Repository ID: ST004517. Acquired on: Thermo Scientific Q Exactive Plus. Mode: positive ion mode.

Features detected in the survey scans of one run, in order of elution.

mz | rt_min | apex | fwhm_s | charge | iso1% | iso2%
172.0968 | 1.27 | 1.5e6 | 3 | - | - | -
85.0285 | 1.27 | 1.4e6 | 3 | - | - | -
277.1030 | 1.27 | 1.4e6 | 3 | - | - | -
282.1192 | 1.27 | 1.4e6 | 3 | - | - | -
174.1124 | 1.27 | 1.4e6 | 2 | - | - | -
321.1290 | 1.27 | 1.4e6 | 2 | - | - | -
177.0869 | 1.27 | 1.3e6 | 2 | - | - | -
236.0765 | 1.27 | 1.3e6 | 2 | - | - | -
206.1023 | 1.27 | 1.3e6 | 3 | - | - | -
166.0724 | 1.27 | 1.3e6 | 2 | - | - | -
95.0603 | 1.27 | 1.3e6 | 3 | - | - | -
292.0847 | 1.27 | 1.3e6 | 3 | - | - | -
240.0865 | 1.27 | 1.2e6 | 2 | - | - | -
163.0579 | 1.27 | 1.2e6 | 2 | - | - | -
294.1181 | 1.27 | 1.2e6 | 3 | - | - | -
160.0970 | 1.27 | 1.1e6 | 3 | - | - | -
112.0393 | 1.27 | 1.1e6 | 3 | - | - | -
130.0902 | 1.27 | 1.1e6 | 2 | - | - | -
250.1284 | 1.27 | 1.1e6 | 2 | - | - | -
168.1133 | 1.27 | 1.1e6 | 2 | - | - | -
158.0925 | 1.27 | 1.1e6 | 2 | - | - | -
254.1247 | 1.27 | 1.1e6 | 5 | - | - | -
88.0393 | 1.27 | 1.0e6 | 3 | - | - | -
259.1289 | 1.27 | 1.0e6 | 2 | - | - | -
81.0449 | 1.27 | 9.9e5 | 3 | - | - | -
150.0771 | 1.27 | 9.6e5 | 2 | - | - | -
303.1183 | 1.27 | 9.5e5 | 2 | - | - | -
219.1339 | 1.27 | 9.5e5 | 3 | - | - | -
148.0968 | 1.27 | 9.3e5 | 3 | - | - | -
119.0835 | 1.27 | 9.2e5 | 3 | - | - | -
257.1131 | 1.27 | 9.1e5 | 2 | - | - | -
157.0607 | 1.27 | 9.0e5 | 2 | - | - | -
442.1913 | 1.27 | 8.9e5 | 2 | - | - | -
219.0975 | 1.27 | 8.9e5 | 3 | - | - | -
138.0428 | 1.27 | 8.8e5 | 2 | - | - | -
216.0978 | 1.27 | 8.7e5 | 3 | - | - | -
192.0323 | 1.27 | 8.7e5 | 3 | - | - | -
272.1128 | 1.27 | 8.7e5 | 2 | - | - | -
168.0656 | 1.27 | 8.6e5 | 3 | - | - | -
208.0637 | 1.27 | 8.5e5 | 2 | - | - | -
